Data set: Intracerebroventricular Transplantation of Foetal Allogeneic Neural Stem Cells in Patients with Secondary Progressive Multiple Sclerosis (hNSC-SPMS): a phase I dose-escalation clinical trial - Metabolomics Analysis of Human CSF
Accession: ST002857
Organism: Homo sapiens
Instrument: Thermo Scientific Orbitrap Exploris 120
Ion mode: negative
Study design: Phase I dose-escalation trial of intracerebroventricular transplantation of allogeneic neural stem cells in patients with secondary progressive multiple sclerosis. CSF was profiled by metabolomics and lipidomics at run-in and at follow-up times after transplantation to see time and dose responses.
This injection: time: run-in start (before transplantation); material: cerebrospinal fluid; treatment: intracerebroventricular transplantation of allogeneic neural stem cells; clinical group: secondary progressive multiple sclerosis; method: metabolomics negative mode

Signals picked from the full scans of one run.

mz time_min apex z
628.771 0.83 1.2e5 -
824.725 0.83 1.2e5 -
410.904 0.83 1.2e5 -
734.734 0.83 1.1e5 -
840.699 0.83 1.1e5 -
644.802 0.83 9.9e4 -
710.774 0.83 9.3e4 -
450.897 0.83 9.1e4 -
138.999 0.83 8.8e4 -
492.907 0.83 8.6e4 -
516.868 0.83 8.1e4 -
394.896 0.83 8.0e4 -
408.884 0.83 7.6e4 -
206.929 0.83 6.7e4 -
388.940 0.83 6.6e4 -
460.868 0.83 6.3e4 -
310.935 0.83 1.1e6 1
228.932 0.83 9.3e5 -
376.907 0.83 7.0e5 -
100.986 0.83 6.7e5 -
416.899 0.83 4.8e5 -
220.945 0.83 4.4e5 -
190.955 0.83 4.3e5 -
286.916 0.83 4.1e5 -
268.924 0.83 3.1e5 -
326.909 0.83 2.7e5 -
408.912 0.83 2.5e5 -
294.904 0.83 2.2e5 -
256.927 0.83 2.1e5 -
244.906 0.83 2.0e5 -
328.901 0.83 1.6e5 -
206.950 0.83 1.6e5 -
296.919 0.83 1.4e5 -
718.761 0.83 1.4e5 -
248.939 0.83 1.3e5 -
368.893 0.83 1.1e5 -
350.870 0.83 1.0e5 -
416.842 0.83 1.0e5 -
312.914 0.83 9.7e4 -
426.935 0.83 9.5e4 -
